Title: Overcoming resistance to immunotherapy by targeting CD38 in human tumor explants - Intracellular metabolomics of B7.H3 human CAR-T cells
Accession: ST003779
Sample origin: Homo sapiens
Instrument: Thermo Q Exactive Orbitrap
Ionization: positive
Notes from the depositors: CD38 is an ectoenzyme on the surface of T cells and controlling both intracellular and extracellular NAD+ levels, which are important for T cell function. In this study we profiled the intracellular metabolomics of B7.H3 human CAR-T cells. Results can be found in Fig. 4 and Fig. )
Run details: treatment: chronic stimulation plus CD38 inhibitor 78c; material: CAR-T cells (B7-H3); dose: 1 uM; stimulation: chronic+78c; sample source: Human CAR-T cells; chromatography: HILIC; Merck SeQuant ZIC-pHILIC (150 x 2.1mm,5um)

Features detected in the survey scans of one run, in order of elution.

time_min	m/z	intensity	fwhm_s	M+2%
5.78	141.077	6.4e5	5	-
5.78	145.097	6.4e5	6	-
5.78	115.087	6.4e5	5	-
5.78	194.104	6.4e5	9	-
5.78	142.098	6.1e5	6	-
5.78	220.120	6.1e5	5	-
5.78	89.071	6.0e5	6	-
5.78	175.098	5.9e5	8	-
5.78	153.077	5.6e5	5	-
5.78	138.103	5.5e5	6	-
5.78	208.120	5.5e5	6	-
5.78	195.088	5.4e5	5	-
5.78	131.082	5.4e5	5	-
5.78	232.119	5.3e5	5	-
5.78	286.140	5.3e5	20	-
5.78	197.104	5.3e5	7	-
5.78	165.077	5.2e5	5	-
5.78	202.109	5.2e5	7	-
5.78	158.093	5.1e5	11	-
5.78	150.103	5.1e5	8	-
5.78	191.093	5.1e5	6	-
5.78	103.087	5.1e5	5	-
5.78	206.104	5.1e5	8	-
5.78	142.061	4.8e5	7	-
5.78	183.088	4.6e5	5	-
5.78	314.135	4.5e5	100	-
5.78	144.113	4.5e5	7	-
5.78	195.124	4.4e5	6	-
5.78	178.109	4.3e5	6	-
5.78	164.093	4.3e5	8	-
5.78	183.124	4.2e5	7	-
5.78	192.087	4.1e5	34	-
5.78	177.114	4.1e5	6	-
5.78	134.118	3.9e5	27	-
5.78	111.092	3.7e5	5	-
5.78	147.077	3.7e5	19	-
5.78	130.098	3.6e5	7	-
5.78	223.119	3.6e5	6	-
5.78	250.130	3.5e5	5	-
5.78	211.119	3.5e5	8	-
5.78	154.061	3.5e5	7	-
5.78	87.055	3.3e5	7	-
5.78	263.124	3.3e5	29	-
5.78	182.104	3.1e5	6	-
5.78	156.113	3.1e5	9	-
5.78	216.124	3.1e5	9	-
5.78	259.130	2.9e5	9	-
5.78	233.114	2.9e5	13	-
5.78	180.113	2.9e5	9	-
5.78	172.072	2.9e5	12	-
5.78	221.104	2.8e5	11	-
5.78	248.114	2.8e5	9	-
5.78	222.098	2.7e5	6	-
5.78	239.114	2.5e5	23	-
5.78	225.135	2.4e5	36	-
5.78	232.094	2.4e5	11	-
5.78	186.124	2.4e5	15	-
5.80	101.071	1.8e6	5	-
5.80	97.076	1.4e6	6	-
5.80	102.066	7.6e5	5	-
5.80	190.098	6.7e5	21	-
5.80	85.076	5.0e5	6	-
5.80	130.061	2.7e5	8	-
5.82	112.051	1.3e6	15	-
5.82	320.109	3.6e5	14	-
5.82	140.034	2.5e5	19	-
5.84	234.918	4.0e5	12	-
5.84	130.086	2.5e5	23	-
5.84	274.910	2.5e5	70	-
5.84	116.071	2.3e5	37	-
5.86	158.045	1.3e6	16	-
5.86	162.113	5.5e5	21	-
5.88	190.083	8.4e5	15	-
5.88	276.119	4.0e5	13	-
5.88	236.064	2.8e5	14	-
5.90	162.076	1.9e6	26	-
5.90	160.133	7.6e5	14	-
5.90	127.062	7.5e5	15	-
5.90	155.045	4.0e5	26	-
5.90	211.012	4.0e5	15	-
5.90	185.045	3.0e5	28	-
5.90	216.070	3.0e5	55	-
5.90	106.086	2.7e5	20	-
5.90	214.180	2.5e5	274	-
5.92	203.055	1.5e6	28	-
5.92	260.124	4.6e5	32	-
5.92	324.093	3.2e5	52	-
5.94	304.150	1.3e6	13	-
5.94	118.080	4.5e5	8	-
5.95	118.090	1.0e6	14	-
5.95	118.082	9.5e5	13	-
5.97	127.073	1.6e6	13	-
5.97	187.072	8.3e5	76	-
5.97	138.122	5.8e5	13	-
5.97	377.251	5.2e5	18	-
5.97	118.092	4.6e5	14	-
5.97	74.087	3.0e5	18	-
5.97	118.051	2.8e5	14	-
5.97	129.105	2.7e5	11	-
5.97	183.083	2.4e5	15	-
5.99	196.108	1.1e6	40	-
5.99	91.107	4.6e5	13	-
5.99	278.087	2.9e5	19	-
5.99	150.116	2.5e5	28	-
6.01	139.114	5.1e5	19	-
6.03	140.068	1.3e6	19	-
6.03	185.165	6.8e5	27	-
6.03	168.946	2.4e5	29	-
6.03	199.181	2.3e5	23	-
6.03	291.070	2.3e5	16	-
6.03	235.165	2.3e5	9	-
6.05	118.121	4.7e5	12	-
6.05	218.085	3.6e5	14	-
6.05	156.042	2.3e5	15	-
6.09	118.053	3.2e5	14	-
6.11	119.084	4.1e5	6	-
6.11	259.093	4.1e5	44	-
6.11	139.126	3.7e5	16	-
6.13	228.098	1.0e6	18	-
6.13	251.103	3.5e5	18	-
6.13	313.151	2.3e5	47	-
6.17	277.103	2.1e6	18	-
6.17	144.982	1.8e6	18	-
6.17	90.066	1.6e6	13	-
6.17	171.028	6.9e5	14	-
6.17	327.102	2.5e5	12	-
6.19	331.114	6.1e5	19	-
6.19	217.104	2.9e5	16	-
6.19	113.035	2.3e5	16	-
6.21	185.056	4.1e5	32	-
6.21	156.051	3.2e5	20	-
6.21	188.103	2.3e5	36	-
6.25	112.087	2.3e6	6	-
6.25	140.082	1.3e6	6	-
6.25	137.082	1.3e6	6	-
6.25	328.121	1.1e6	12	-
6.25	101.071	1.1e6	6	-
6.25	98.071	9.2e5	9	-
6.25	110.071	8.4e5	6	-
6.25	122.071	8.3e5	6	-
6.25	136.087	8.2e5	7	-
6.25	97.076	8.2e5	7	-
6.25	127.087	7.2e5	7	-
6.25	163.098	6.8e5	6	-
6.25	239.086	6.4e5	16	-
6.25	151.098	6.2e5	7	-
6.25	179.093	6.0e5	6	-
6.25	193.109	4.8e5	6	-
6.25	149.082	4.6e5	7	-
6.25	102.066	4.3e5	16	-
6.25	123.067	4.0e5	7	-
6.25	194.104	3.6e5	7	-
6.25	181.109	3.6e5	7	-
6.25	126.103	3.4e5	6	-
6.25	165.077	3.0e5	8	-
6.25	115.087	3.0e5	6	-
6.25	155.093	2.9e5	7	-
6.25	208.119	2.9e5	6	-
6.25	183.124	2.9e5	9	-
6.25	138.103	2.8e5	6	-
6.25	145.097	2.7e5	6	-
6.25	209.104	2.5e5	5	-
6.25	85.076	2.3e5	13	-
6.25	153.077	2.3e5	15	-
6.27	205.097	2.3e6	20	-
6.27	155.075	5.9e5	22	-
6.27	177.114	3.5e5	19	-
6.27	282.120	3.1e5	16	-
6.27	175.098	3.1e5	7	-
6.27	196.081	2.8e5	20	-
6.29	133.032	2.1e6	9	-
6.29	151.062	4.8e5	20	-
6.31	90.055	1.7e6	7	-
6.31	203.093	3.7e5	9	-
6.31	203.111	3.3e5	14	-
6.31	156.078	3.0e5	22	-
6.33	185.065	1.5e6	13	-
6.33	253.080	8.0e5	43	-
6.33	145.072	5.7e5	14	-
6.33	158.077	3.6e5	20	-
6.33	272.124	2.5e5	25	-
6.34	157.079	2.6e5	20	-
6.34	394.204	2.4e5	18	-
6.34	281.080	2.4e5	16	-
6.36	128.954	2.2e6	9	-
6.36	137.046	1.4e6	37	-
6.36	140.044	1.1e6	19	-
6.36	107.066	7.5e5	20	-
6.36	307.076	5.7e5	14	-
6.36	104.053	4.8e5	20	-
6.36	204.100	4.7e5	14	-
6.38	157.072	7.3e5	20	-
6.38	126.074	5.4e5	26	-
6.38	152.054	3.9e5	16	-
6.38	146.045	3.3e5	20	-
6.38	200.036	2.7e5	22	-
6.40	229.099	3.5e5	14	-
6.42	156.066	5.4e5	15	-
6.42	206.090	3.0e5	34	-
6.42	316.223	2.6e5	20	-
6.44	73.076	1.2e6	5	-
6.44	118.123	1.1e6	12	-
6.44	273.108	7.8e5	19	-
6.44	98.071	7.5e5	5	-
6.44	208.108	6.8e5	21	-
6.44	107.061	6.3e5	22	-
6.44	101.071	5.7e5	5	-
6.44	185.112	5.1e5	22	-
6.44	217.119	4.3e5	20	-
6.44	138.076	3.9e5	26	-
6.44	153.114	3.7e5	19	-
6.44	139.098	3.6e5	28	-
6.44	146.111	3.5e5	7	-
6.44	146.123	2.5e5	8	-
6.46	157.097	7.2e5	37	-
6.46	230.102	6.5e5	21	-
6.48	87.044	9.7e5	11	-
6.48	212.056	4.9e5	64	-
6.48	72.045	3.5e5	30	-
6.48	231.124	3.4e5	23	-
6.50	263.124	6.2e5	16	-
6.52	128.954	2.0e6	34	-
6.54	178.123	1.0e6	32	-
6.54	104.107	9.3e5	21	-
6.54	112.051	8.7e5	18	-
6.54	90.092	6.5e5	14	-
6.54	244.093	5.3e5	21	-
6.54	297.108	5.2e5	20	-
6.60	189.087	1.9e6	18	-
6.60	221.113	1.0e6	20	-
6.60	216.098	2.8e5	15	-
6.62	74.060	5.6e5	39	-
6.66	269.113	3.2e5	22	-
6.68	166.108	2.2e6	13	-
6.68	245.066	5.3e5	68	-
6.68	261.108	4.3e5	19	-
6.68	165.103	4.3e5	14	-
6.68	121.076	4.1e5	18	-
6.68	204.134	2.9e5	19	-
6.70	248.151	5.2e5	23	-
6.74	225.135	1.6e6	22	-
6.74	214.119	1.6e6	20	-
6.74	177.087	8.2e5	16	-
6.76	205.105	1.4e6	14	-
6.76	152.057	6.3e5	14	-
6.76	102.091	2.3e5	12	-
6.77	133.072	4.9e5	15	-
6.81	145.072	7.7e5	14	-
6.83	261.121	3.9e5	61	-
6.85	186.160	1.3e6	46	-
6.85	146.045	6.8e5	14	-
6.85	200.053	6.0e5	14	-
6.85	144.928	2.3e5	36	-
6.87	218.988	5.3e5	22	-
6.87	104.992	4.8e5	37	-
6.87	134.081	3.2e5	21	-
6.87	268.999	2.8e5	33	-
6.87	457.144	2.5e5	9	-
6.89	165.051	1.4e6	36	-
6.89	146.981	9.5e5	170	-
6.89	188.056	7.2e5	14	-
6.89	225.087	5.8e5	34	-
6.89	187.108	5.0e5	41	-
6.89	203.139	4.7e5	15	-
6.89	131.082	4.3e5	57	-
6.89	249.135	3.8e5	28	-
6.89	148.097	3.7e5	22	-
6.91	132.095	2.7e5	13	-
6.95	243.061	7.7e5	25	-
6.95	328.160	5.5e5	8	-
6.95	196.004	4.5e5	27	-
6.95	140.002	2.3e5	32	-
6.97	125.035	5.8e5	14	-
6.97	170.129	5.7e5	14	-
6.97	211.012	5.1e5	9	-
6.97	276.119	4.0e5	19	-
6.97	236.064	3.4e5	9	-
6.97	157.134	3.3e5	17	-
6.97	164.092	2.8e5	18	-
6.99	181.029	8.0e5	29	-
6.99	190.083	4.7e5	13	-
6.99	241.118	3.2e5	15	-
6.99	361.124	2.6e5	12	-
7.01	331.064	1.6e6	8	-
7.01	201.040	1.6e6	9	-
7.01	280.139	1.2e6	8	-
7.01	239.106	8.5e5	8	-
7.01	362.146	6.3e5	9	-
7.01	267.059	6.1e5	8	-
7.01	456.165	3.1e5	7	-
7.03	130.050	1.4e6	7	-
7.03	262.129	6.5e5	8	-
7.03	319.051	6.0e5	8	-
7.03	328.114	4.5e5	8	-
7.03	130.086	3.1e5	17	-
7.03	307.114	2.5e5	19	-
7.03	235.081	2.4e5	20	-
7.05	220.082	2.3e6	7	-
7.05	124.063	2.1e6	8	-
7.05	214.082	2.1e6	6	-
7.05	149.071	2.0e6	7	-
7.05	289.103	1.9e6	7	-
7.05	121.076	1.8e6	7	-
7.05	339.130	1.8e6	23	-
7.05	323.087	1.8e6	7	-
7.05	322.103	1.8e6	16	-
7.05	317.098	1.6e6	6	-
7.05	137.071	1.6e6	54	-
7.05	172.024	1.5e6	7	-
7.05	273.072	9.9e5	8	-
7.05	222.097	9.2e5	8	-
7.05	298.053	8.5e5	6	-
7.05	286.104	8.0e5	8	-
7.05	300.057	8.0e5	7	-
7.05	284.134	7.7e5	6	-
7.05	428.142	7.1e5	7	-
7.05	192.051	7.0e5	6	-
7.05	297.069	7.0e5	7	-
7.05	162.076	6.8e5	8	-
7.05	227.066	6.4e5	10	-
7.05	272.088	6.2e5	7	-
7.05	174.076	6.1e5	8	-
7.05	273.108	6.1e5	7	-
7.05	285.120	5.7e5	7	-
7.05	312.120	5.7e5	7	-
7.05	243.098	5.6e5	9	-
7.05	126.055	5.0e5	10	-
7.05	244.129	4.9e5	16	-
7.05	314.135	4.8e5	13	-
7.05	174.040	4.6e5	17	-
7.05	108.068	4.4e5	8	-
7.05	357.140	4.3e5	8	-
7.05	192.087	4.3e5	19	-
7.05	338.098	4.3e5	9	-
7.05	246.074	4.1e5	8	-
7.05	258.073	4.0e5	8	-
7.05	274.104	3.9e5	14	-
7.05	242.065	3.9e5	8	-
7.05	270.059	3.9e5	7	-
7.05	186.124	3.9e5	16	-
7.05	107.060	3.8e5	8	-
7.05	296.088	3.7e5	6	-
7.05	339.106	3.6e5	7	-
7.05	279.059	3.4e5	12	-
7.05	404.130	3.4e5	7	-
7.05	252.097	3.2e5	14	-
7.05	333.093	2.9e5	8	-
7.05	327.130	2.7e5	14	-
7.05	193.009	2.7e5	7	-
7.05	272.124	2.6e5	19	-
7.05	374.119	2.5e5	7	-
7.05	166.061	2.5e5	19	-
7.05	422.167	2.5e5	7	-
7.05	140.034	2.4e5	9	-
7.05	300.119	2.4e5	50	-
7.05	328.103	2.4e5	5	-
7.05	335.108	2.4e5	7	-
7.05	238.092	2.3e5	20	-
7.05	209.092	2.3e5	45	-
7.07	228.098	2.1e6	17	-
7.07	230.114	1.9e6	16	11
7.07	199.072	1.8e6	7	-
7.07	353.119	1.6e6	9	-
7.07	109.040	1.5e6	6	-
7.07	391.087	1.5e6	8	-
7.07	195.077	1.4e6	19	-
7.07	386.120	1.3e6	9	-
7.07	295.115	1.3e6	8	-
7.07	467.181	1.2e6	7	-
7.07	296.098	1.2e6	6	-
7.07	316.114	1.1e6	7	-
7.07	259.092	1.1e6	8	-
7.07	274.080	9.5e5	7	-
7.07	274.140	9.3e5	9	-
7.07	354.103	8.8e5	7	-
7.07	239.066	8.3e5	8	-
7.07	375.103	8.1e5	8	-
7.07	238.082	7.2e5	13	-
7.07	224.077	6.8e5	6	-
7.07	194.066	6.1e5	7	-
7.07	357.093	6.0e5	8	-
7.07	113.035	5.8e5	6	-
7.07	298.103	5.7e5	8	-
7.07	206.066	5.6e5	7	-
7.07	248.077	5.4e5	10	-
7.07	151.087	5.3e5	8	-
7.07	261.145	5.2e5	6	-
7.07	194.093	4.8e5	17	-
7.07	211.072	4.6e5	10	-
7.07	262.092	4.6e5	68	-
7.07	414.115	4.5e5	7	-
7.07	359.109	4.5e5	7	-
7.07	387.104	4.5e5	10	-
7.07	296.124	4.2e5	17	-
7.07	241.082	4.1e5	9	-
7.07	258.061	4.1e5	7	-
7.07	341.098	4.0e5	8	-
7.07	255.061	3.8e5	9	-
7.07	244.082	3.7e5	8	-
7.07	271.092	3.7e5	14	-
